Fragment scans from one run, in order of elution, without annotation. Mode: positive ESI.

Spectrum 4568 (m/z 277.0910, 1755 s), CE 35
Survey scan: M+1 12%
strong (>30%): 230.9748 235.1525 259.1555 246.0763 196.0680 268.1478
medium (5-30%): 177.0865 126.9954 204.9805 258.2097

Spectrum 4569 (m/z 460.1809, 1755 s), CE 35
strong (>30%): 166.0226
medium (5-30%): 442.2062 441.3045
weak (<5%): 443.2993 419.0742

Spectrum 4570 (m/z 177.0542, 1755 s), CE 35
strong (>30%): 144.9613

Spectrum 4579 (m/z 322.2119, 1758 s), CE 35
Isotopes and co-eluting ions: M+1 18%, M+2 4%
strong (>30%): 305.2626 248.1707 306.1981 234.1180
medium (5-30%): 177.0507 155.0974 249.2347 265.1579 235.1559
weak (<5%): 178.1406

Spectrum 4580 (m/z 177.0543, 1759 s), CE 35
strong (>30%): 144.9337

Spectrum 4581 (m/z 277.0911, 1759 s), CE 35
strong (>30%): 235.1426 231.1105 258.9760 196.1080 246.2272 268.1456
medium (5-30%): 126.9723 204.9767 177.1331 226.8028

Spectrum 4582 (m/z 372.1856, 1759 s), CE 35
strong (>30%): 295.0831 354.8299 258.8895
medium (5-30%): 222.7785 354.0559 114.9339
weak (<5%): 353.0717 258.0791 150.0263 293.8178

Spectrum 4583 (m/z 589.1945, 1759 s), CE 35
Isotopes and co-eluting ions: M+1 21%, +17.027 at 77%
strong (>30%): 571.4039 245.1241 294.1248 457.4597 466.2944 545.8212 261.0171 354.2868 184.2195 302.0628

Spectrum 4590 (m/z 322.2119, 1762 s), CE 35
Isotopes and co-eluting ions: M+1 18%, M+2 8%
strong (>30%): 268.1816 306.2787
medium (5-30%): 249.1887 235.1186 305.3225 307.2614 178.0337
weak (<5%): 234.1970 266.1771 248.1492

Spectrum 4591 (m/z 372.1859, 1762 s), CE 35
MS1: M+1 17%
strong (>30%): 295.1047 354.8462 258.8223
medium (5-30%): 222.8462 363.0359 353.7001 115.0517 327.1066 193.0368 129.0103

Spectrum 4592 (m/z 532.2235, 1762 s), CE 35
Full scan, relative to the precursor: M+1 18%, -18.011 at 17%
strong (>30%): 353.1187 334.7976 352.4024 514.3913 488.3718
medium (5-30%): 299.0665 317.0273 486.9918 500.3818 281.1468

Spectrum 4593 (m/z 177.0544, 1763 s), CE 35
strong (>30%): 144.9725

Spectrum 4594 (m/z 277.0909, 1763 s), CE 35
strong (>30%): 235.1791 259.1957 231.1192 196.1985 268.0978
medium (5-30%): 241.0269 188.9790 138.9827 246.1596 177.1100

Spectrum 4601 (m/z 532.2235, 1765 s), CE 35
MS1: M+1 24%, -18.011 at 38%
strong (>30%): 352.8575 334.8978 514.2380 299.0676 496.2766 281.2699
medium (5-30%): 465.4323 386.3047 316.6859 473.7776

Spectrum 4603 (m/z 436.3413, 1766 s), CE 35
strong (>30%): 391.0654
medium (5-30%): 418.2530
weak (<5%): 419.3646 279.1154 148.9840 260.0341 274.2635

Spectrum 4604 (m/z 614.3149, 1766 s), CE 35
strong (>30%): 506.8358 596.2839 498.4735 564.6694 438.3829 482.1259 558.6785 459.4811
medium (5-30%): 472.4706 583.5074

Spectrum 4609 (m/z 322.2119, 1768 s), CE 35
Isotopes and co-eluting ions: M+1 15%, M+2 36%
strong (>30%): 305.2405 248.1686 234.1143
medium (5-30%): 177.1015 155.0737 265.1808 251.2268
weak (<5%): 146.1661 172.1667 112.0792

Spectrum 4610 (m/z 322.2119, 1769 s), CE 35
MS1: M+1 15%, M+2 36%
strong (>30%): 268.1430
medium (5-30%): 306.2200
weak (<5%): 212.0572 249.1454 307.3232 235.2198

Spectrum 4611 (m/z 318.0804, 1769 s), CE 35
strong (>30%): 123.9270 195.0295
medium (5-30%): 300.0934
weak (<5%): 272.0867 309.0956 228.9534 287.9917 274.1409

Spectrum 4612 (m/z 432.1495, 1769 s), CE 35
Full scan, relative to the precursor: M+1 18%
strong (>30%): 300.1672 138.0341 413.3374
medium (5-30%): 414.3003 270.1326 295.1259 284.1288 282.1311 246.1828 323.2478

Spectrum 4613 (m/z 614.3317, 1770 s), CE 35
strong (>30%): 596.4213 421.3263 451.5280 485.4639 532.7847 261.9193 597.4669 258.1283 353.1443 356.1120

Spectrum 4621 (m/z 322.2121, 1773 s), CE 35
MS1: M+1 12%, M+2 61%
strong (>30%): 305.2480 234.1020 248.1541
medium (5-30%): 177.0429 304.2556 155.0992 265.2533 251.1974 146.0738
weak (<5%): 172.1198

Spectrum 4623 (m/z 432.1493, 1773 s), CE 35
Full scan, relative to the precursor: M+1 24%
strong (>30%): 300.0815 413.2606 138.1047
medium (5-30%): 323.1686 414.2026 295.0573 270.2218 284.1824 282.1307 246.1174

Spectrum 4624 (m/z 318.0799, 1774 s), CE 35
strong (>30%): 123.9407 195.0975
medium (5-30%): 300.0769 301.1334 271.9446 229.1543 199.9298 308.7850
weak (<5%): 282.2190 273.1179

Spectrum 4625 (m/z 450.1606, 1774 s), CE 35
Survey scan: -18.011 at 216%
strong (>30%): 246.2212 432.3764 301.0204 229.0596 431.3297
medium (5-30%): 443.6620 312.2054 228.0107 247.3126 295.2188

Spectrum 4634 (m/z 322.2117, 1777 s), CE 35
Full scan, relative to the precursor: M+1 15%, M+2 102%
strong (>30%): 305.2585 234.1777 248.1227
medium (5-30%): 304.2607 177.0416 155.0600 251.1552 265.2328
weak (<5%): 146.1487 112.0435

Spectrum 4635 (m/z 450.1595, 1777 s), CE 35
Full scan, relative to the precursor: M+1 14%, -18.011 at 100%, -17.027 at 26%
strong (>30%): 301.0428 432.4162 258.8513 246.2067 431.2469 318.1134
medium (5-30%): 319.1967 440.8743 150.1807 320.1500

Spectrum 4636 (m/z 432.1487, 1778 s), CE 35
strong (>30%): 413.3124 300.1182 323.2622 414.2230
medium (5-30%): 137.9478 270.1864 284.1415 295.1571 282.1418 246.2133

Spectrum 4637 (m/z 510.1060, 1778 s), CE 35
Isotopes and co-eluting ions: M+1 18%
strong (>30%): 262.1036 172.9704 492.2330
medium (5-30%): 474.2406 456.2415 424.2521
weak (<5%): 304.1450 491.5489 352.2175 347.1603

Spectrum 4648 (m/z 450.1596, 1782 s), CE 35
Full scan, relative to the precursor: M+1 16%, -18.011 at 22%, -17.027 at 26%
strong (>30%): 432.3248 258.8828 301.1260 318.2770 431.4893
medium (5-30%): 320.1073 404.3825 433.1595 321.1894 139.0544

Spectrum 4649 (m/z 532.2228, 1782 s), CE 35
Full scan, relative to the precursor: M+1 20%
strong (>30%): 352.9442 299.1501 335.2473 514.1570 317.1556
medium (5-30%): 486.0381 352.2502 487.7287 523.5394 497.2310

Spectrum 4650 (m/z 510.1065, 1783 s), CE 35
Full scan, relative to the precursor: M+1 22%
strong (>30%): 262.0488 172.9876 492.1580
medium (5-30%): 474.1194 456.2142
weak (<5%): 352.2229 304.1113 424.1444 381.2280 346.9064

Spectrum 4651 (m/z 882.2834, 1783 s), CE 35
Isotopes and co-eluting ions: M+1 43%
strong (>30%): 751.5319 758.8914 707.7351 864.6120 532.5236 773.3917
medium (5-30%): 748.5591 816.7271 681.6014 846.5978

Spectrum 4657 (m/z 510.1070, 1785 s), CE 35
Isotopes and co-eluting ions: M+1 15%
strong (>30%): 262.1315 173.0625 492.1744
medium (5-30%): 474.2675 456.2213 304.0637
weak (<5%): 377.3262 145.0674 424.1081 352.1331

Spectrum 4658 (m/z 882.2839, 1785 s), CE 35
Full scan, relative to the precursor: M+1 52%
strong (>30%): 864.4292 863.1828 706.7247 620.1864 279.2608 588.3511 573.3717 766.2395 639.6353 748.7198

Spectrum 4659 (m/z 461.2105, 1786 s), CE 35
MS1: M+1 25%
strong (>30%): 242.1863
medium (5-30%): 443.2046
weak (<5%): 314.1173 442.3838 425.3424 374.3076 452.3445 215.0844 224.2283

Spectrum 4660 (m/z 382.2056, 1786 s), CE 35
strong (>30%): 167.0529 364.1883 219.9521 329.1071
medium (5-30%): 310.9051 328.1809 372.7265 373.3988 253.2109 345.4166

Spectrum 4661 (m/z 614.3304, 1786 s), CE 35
strong (>30%): 596.3965 595.6958 565.2660 452.2122 542.6165 382.1912 506.9299 332.3715 434.0932 320.0621

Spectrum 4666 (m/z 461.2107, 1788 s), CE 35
strong (>30%): 242.1972
medium (5-30%): 443.2746
weak (<5%): 442.4400 452.4332 445.7850 224.1823 440.3411

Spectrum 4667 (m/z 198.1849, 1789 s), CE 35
strong (>30%): 83.0556 97.0125 106.9908 68.9741 94.9745 80.9770 121.1057 93.0292 111.0868 180.1187

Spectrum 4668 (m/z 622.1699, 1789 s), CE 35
strong (>30%): 460.2181 313.1448 442.0637
medium (5-30%): 493.2268 285.1248 295.1589 604.3843 367.1651 459.4633 574.3322

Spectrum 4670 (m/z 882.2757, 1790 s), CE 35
strong (>30%): 864.2349 315.3729 751.9112 461.3528 580.3065 766.6363
medium (5-30%): 408.4930 520.1631 684.5771 863.3601

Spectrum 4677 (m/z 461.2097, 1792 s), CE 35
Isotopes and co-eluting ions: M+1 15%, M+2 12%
strong (>30%): 242.1749
medium (5-30%): 443.3793
weak (<5%): 452.3380

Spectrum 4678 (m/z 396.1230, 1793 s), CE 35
strong (>30%): 267.1459
medium (5-30%): 249.9950 321.1595
weak (<5%): 378.3337

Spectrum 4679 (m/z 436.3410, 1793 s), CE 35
strong (>30%): 391.1214
medium (5-30%): 418.1735 390.3413
weak (<5%): 149.1252 272.2256 279.1624 306.9144 404.1900 290.1553

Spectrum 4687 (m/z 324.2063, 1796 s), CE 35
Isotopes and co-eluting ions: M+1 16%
strong (>30%): 268.1864
weak (<5%): 212.1506

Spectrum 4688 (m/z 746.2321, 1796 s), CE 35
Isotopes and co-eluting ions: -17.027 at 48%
strong (>30%): 260.9560
medium (5-30%): 671.1556 546.4346 583.4204 620.2307 397.0718 527.3096 356.0779 563.0432 679.7363

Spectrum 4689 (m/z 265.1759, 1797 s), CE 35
strong (>30%): 247.0768 220.2382 219.1980 241.9692 228.8216 223.7820
medium (5-30%): 248.2240 149.1011 191.0057 222.1149

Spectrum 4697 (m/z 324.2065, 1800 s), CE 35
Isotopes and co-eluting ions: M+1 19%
strong (>30%): 268.1708
weak (<5%): 212.1281

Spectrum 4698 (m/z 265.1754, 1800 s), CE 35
strong (>30%): 247.1677 220.1474
medium (5-30%): 229.1195 248.2827 149.1102 237.1247 219.0425 242.8113 203.0719 205.2111

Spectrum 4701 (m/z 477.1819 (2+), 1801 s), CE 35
strong (>30%): 459.2116
medium (5-30%): 258.0204 347.2168 441.2685 397.0838 388.2239 415.1839
weak (<5%): 411.2614 275.6566 385.2897

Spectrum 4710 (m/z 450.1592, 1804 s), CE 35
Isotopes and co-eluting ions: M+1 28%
strong (>30%): 432.2773 405.3267 301.1354 312.1504 318.1251 294.9996 317.1432 356.1937
medium (5-30%): 139.0097 431.3434

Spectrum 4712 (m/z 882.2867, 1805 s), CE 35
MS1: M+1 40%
strong (>30%): 838.8047 815.7920 750.4541 720.2395 703.6766 563.2776 845.0805 588.3136 727.1833
medium (5-30%): 748.4988

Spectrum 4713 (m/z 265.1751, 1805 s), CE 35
strong (>30%): 247.1683 220.1165 229.0948
medium (5-30%): 224.0624 219.1890 237.2024 211.0835 199.2007 221.1216 223.1452

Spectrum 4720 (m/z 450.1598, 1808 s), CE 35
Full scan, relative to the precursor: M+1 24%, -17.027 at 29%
strong (>30%): 301.0015 338.9302 432.2461 321.0924 258.8712 405.3534 433.1685 414.3758 356.1721 150.0799

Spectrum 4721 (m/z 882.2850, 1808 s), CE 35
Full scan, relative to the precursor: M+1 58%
strong (>30%): 863.4460 651.4837 545.6016 794.6096 702.7310 706.0960 611.5909 620.3837 691.5233 577.4348

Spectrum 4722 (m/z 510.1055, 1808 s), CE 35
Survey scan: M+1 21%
strong (>30%): 262.0108 173.0211
medium (5-30%): 492.2267 474.2778 456.2110 352.1692 410.3537 304.1452 464.1632
weak (<5%): 424.2926

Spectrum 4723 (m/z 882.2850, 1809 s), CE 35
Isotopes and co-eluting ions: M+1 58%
strong (>30%): 869.0942 524.2275
medium (5-30%): 663.2750 296.3606 864.4483 562.9363 565.3514 824.1810 451.3444 558.2452

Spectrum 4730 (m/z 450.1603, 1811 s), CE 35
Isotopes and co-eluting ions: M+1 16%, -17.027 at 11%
strong (>30%): 321.0828 320.3257 432.3687 338.9372 300.9073 405.2650 431.1976 356.1576 162.9695
medium (5-30%): 258.8380

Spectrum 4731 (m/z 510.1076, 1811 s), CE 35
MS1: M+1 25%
strong (>30%): 262.1224 172.9448 492.2905
medium (5-30%): 474.1981 410.3450 456.2534 491.2250
weak (<5%): 304.1125 352.1883 245.0692

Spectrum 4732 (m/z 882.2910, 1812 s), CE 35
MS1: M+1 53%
strong (>30%): 786.7354 863.4745 570.3854 651.4177 854.8328 720.3665 540.2128 544.7786
medium (5-30%): 574.3576 369.3256

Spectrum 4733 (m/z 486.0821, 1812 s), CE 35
strong (>30%): 356.1175 468.1367 354.0465
medium (5-30%): 318.1520 329.9765 357.0529 467.3787 347.9441 469.0692 335.0470

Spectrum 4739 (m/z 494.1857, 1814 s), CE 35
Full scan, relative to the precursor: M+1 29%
strong (>30%): 321.0466 339.0409 476.2908
medium (5-30%): 300.8030 365.2284 162.9344 314.1402 458.4262 205.0201 320.2673

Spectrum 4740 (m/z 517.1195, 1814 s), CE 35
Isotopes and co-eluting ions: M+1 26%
strong (>30%): 179.1148
medium (5-30%): 471.2769 498.4334 480.2586 499.2974 341.1295 488.3735
weak (<5%): 354.2585 481.1824 355.2410

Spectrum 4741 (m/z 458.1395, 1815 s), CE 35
strong (>30%): 440.1161
medium (5-30%): 441.2332 422.3558
weak (<5%): 335.1537

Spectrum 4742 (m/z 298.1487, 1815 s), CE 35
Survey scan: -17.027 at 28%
strong (>30%): 281.0654
medium (5-30%): 279.3469 163.0153
weak (<5%): 270.0812 254.3022 118.8729

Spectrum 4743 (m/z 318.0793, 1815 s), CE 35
strong (>30%): 124.0246 195.0736
medium (5-30%): 300.1544 301.0419 241.0517
weak (<5%): 229.0107 272.1191 282.2839 287.2299 244.1129

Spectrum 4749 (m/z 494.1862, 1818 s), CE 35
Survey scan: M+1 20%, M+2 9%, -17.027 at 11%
strong (>30%): 320.8924 339.1304
medium (5-30%): 162.9098 301.0170 265.0568 458.4666 476.1650 145.0509 476.9214 247.1537

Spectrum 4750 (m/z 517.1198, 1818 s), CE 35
strong (>30%): 179.0884
medium (5-30%): 341.1754 498.3426 471.1075 355.4186 499.2343 473.3989
weak (<5%): 423.3334 481.2935 340.1821

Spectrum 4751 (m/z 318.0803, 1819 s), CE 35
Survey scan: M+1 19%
strong (>30%): 123.9937 195.0928
medium (5-30%): 300.1563 272.0154
weak (<5%): 301.1584 289.7582

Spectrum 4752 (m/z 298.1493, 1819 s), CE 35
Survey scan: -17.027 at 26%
strong (>30%): 280.8147
medium (5-30%): 162.8446 279.2601
weak (<5%): 289.1005

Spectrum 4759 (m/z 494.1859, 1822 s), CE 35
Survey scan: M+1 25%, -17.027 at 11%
strong (>30%): 321.0321 338.8382
medium (5-30%): 300.9742 320.3492 265.1132 163.0442 476.2639 205.0752 247.1568 187.0305

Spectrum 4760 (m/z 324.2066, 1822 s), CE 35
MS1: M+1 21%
strong (>30%): 268.1742
weak (<5%): 212.0627

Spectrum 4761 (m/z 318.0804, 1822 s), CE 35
strong (>30%): 123.9249 195.1031
medium (5-30%): 299.9841 309.2548
weak (<5%): 265.1578 281.9731 189.0083 277.1562 286.3040 301.0162

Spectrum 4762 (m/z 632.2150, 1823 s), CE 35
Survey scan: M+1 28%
strong (>30%): 451.9364 329.1372 359.2839
medium (5-30%): 481.9200 499.8870 341.2137 614.1266 491.2607 311.1476 584.0332

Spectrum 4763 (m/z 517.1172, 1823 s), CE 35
strong (>30%): 178.9453
medium (5-30%): 498.4451 499.4548 341.2473 340.4078 480.2785 470.7986 423.4785 334.7309
weak (<5%): 385.3005

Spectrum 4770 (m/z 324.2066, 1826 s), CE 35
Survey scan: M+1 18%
strong (>30%): 268.1799
weak (<5%): 212.1768

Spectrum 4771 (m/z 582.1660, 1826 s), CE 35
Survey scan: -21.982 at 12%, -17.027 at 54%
strong (>30%): 248.9970 353.1132 231.1419 388.9465 207.0756
medium (5-30%): 189.0886 405.3743 407.3270 293.1754 335.1624

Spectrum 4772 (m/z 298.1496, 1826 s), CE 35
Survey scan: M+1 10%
strong (>30%): 281.0310
medium (5-30%): 280.2634 162.9295 257.0060
weak (<5%): 253.1240 252.0970

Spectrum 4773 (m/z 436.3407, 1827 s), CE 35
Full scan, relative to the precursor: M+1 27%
strong (>30%): 391.1494
medium (5-30%): 400.2921 274.2208 418.2362 256.2480
weak (<5%): 148.9822 279.2433 372.0663

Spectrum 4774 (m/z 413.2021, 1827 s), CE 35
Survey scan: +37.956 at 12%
strong (>30%): 404.0776 301.3152 395.3057 399.3625 382.8350 213.2399 377.4596
medium (5-30%): 269.0928 250.8276 186.1158

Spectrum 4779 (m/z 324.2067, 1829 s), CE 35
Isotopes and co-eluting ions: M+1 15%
strong (>30%): 268.1581
weak (<5%): 212.1604

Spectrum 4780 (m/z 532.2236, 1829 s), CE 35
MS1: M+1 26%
strong (>30%): 298.9791 352.9081 514.3482 335.1957 281.1069
medium (5-30%): 317.1597 370.2648 407.1630 502.9891 515.2557

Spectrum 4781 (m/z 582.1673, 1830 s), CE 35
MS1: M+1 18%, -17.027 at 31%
strong (>30%): 249.0152 352.9990 406.3453 389.2751
medium (5-30%): 335.0297 231.0463 388.6688 207.1537 564.2934 419.2706

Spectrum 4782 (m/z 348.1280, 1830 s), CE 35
strong (>30%): 168.9725 330.8557 174.0354
medium (5-30%): 227.0490 330.1925 179.9914 313.0545
weak (<5%): 302.1975 207.0731 125.0720

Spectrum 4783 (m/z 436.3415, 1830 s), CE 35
strong (>30%): 391.1919
medium (5-30%): 418.1476 400.2221 274.2211 256.1595 149.0890 260.2718
weak (<5%): 204.0786 233.0405 419.2964

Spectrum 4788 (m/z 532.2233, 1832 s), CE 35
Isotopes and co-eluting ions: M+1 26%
strong (>30%): 299.1468 335.0046 514.0294 353.0823 281.1431 496.9272 316.8941
medium (5-30%): 514.8467 489.8455 467.5122

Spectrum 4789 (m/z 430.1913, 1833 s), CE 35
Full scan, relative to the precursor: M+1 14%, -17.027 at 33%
strong (>30%): 338.8951 320.9610
medium (5-30%): 320.3295 412.4100 162.9326 384.1069
weak (<5%): 393.4311 302.6999 411.2438 385.1400

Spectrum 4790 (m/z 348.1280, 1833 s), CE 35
strong (>30%): 169.0829 331.0425
medium (5-30%): 330.1969 174.0490 227.0987 180.0463 313.1911 302.1163
weak (<5%): 225.1887 312.3900

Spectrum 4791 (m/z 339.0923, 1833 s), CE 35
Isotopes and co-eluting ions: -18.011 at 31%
strong (>30%): 321.2230
medium (5-30%): 162.9270 293.0393 177.0033 316.6782 329.9218 311.0040 329.0854 302.9505 204.8128

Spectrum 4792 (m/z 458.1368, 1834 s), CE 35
strong (>30%): 440.1589
medium (5-30%): 422.2207 441.3436
weak (<5%): 289.1334

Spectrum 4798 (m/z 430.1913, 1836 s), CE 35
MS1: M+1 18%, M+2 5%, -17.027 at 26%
strong (>30%): 338.8538 321.0848
medium (5-30%): 320.3732 162.8894 413.0555
weak (<5%): 236.9530 302.8560 412.2998 144.9951

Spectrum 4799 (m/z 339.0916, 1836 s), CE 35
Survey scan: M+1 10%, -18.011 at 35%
strong (>30%): 321.0635 320.3885 162.8463
medium (5-30%): 303.3284 158.9379 293.1826 277.1504
weak (<5%): 324.0024 298.1603 274.2271

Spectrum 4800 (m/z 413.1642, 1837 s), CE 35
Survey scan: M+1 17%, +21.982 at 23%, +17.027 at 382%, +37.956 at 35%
strong (>30%): 395.3429 394.3965 301.1075 383.3227 398.4644
medium (5-30%): 403.9269 367.2540 249.0793 213.0733 369.3361

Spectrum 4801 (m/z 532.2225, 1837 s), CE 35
strong (>30%): 298.9771 335.1690 353.0190 316.9919 352.3574 514.3840
medium (5-30%): 424.8094 281.0222 496.7525 466.2478

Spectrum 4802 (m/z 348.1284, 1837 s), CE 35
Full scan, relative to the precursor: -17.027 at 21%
strong (>30%): 169.0187 331.0314
medium (5-30%): 330.1246 174.0063 180.0275 302.1533 313.0802 225.0296 329.2159 227.1782

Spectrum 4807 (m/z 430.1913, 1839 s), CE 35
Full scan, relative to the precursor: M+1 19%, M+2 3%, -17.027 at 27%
strong (>30%): 339.0365 320.8256
medium (5-30%): 338.2339 162.9140 302.9030
weak (<5%): 144.9771 237.1534 394.6980

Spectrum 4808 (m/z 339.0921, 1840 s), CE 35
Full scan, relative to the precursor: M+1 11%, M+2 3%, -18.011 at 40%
strong (>30%): 321.0497
medium (5-30%): 162.9818 320.2284 159.0738 303.0383
weak (<5%): 144.8623 293.1451 298.1455 256.1935

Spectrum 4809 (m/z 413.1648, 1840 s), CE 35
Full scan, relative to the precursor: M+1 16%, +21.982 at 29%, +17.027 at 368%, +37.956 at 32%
strong (>30%): 394.9563 251.0992 213.0609 394.0521 404.1571 301.1683
medium (5-30%): 249.9260 383.3730 255.2442 376.1957

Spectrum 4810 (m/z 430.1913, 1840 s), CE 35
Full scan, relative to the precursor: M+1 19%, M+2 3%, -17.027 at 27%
strong (>30%): 338.8667 320.8250 385.0541
medium (5-30%): 339.9826 322.0216 412.6744 163.0268
weak (<5%): 237.0289 303.2207 413.3161

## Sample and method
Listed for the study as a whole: Petroselinum crispum, blank sample
Instrument: LTQ-FT (Thermo Fisher Scientific)
This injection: treatment: cultivation shelf grown, 34S labeled; tissue: root; cultivar: Paramount
Data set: LC-MS analysis of parsley
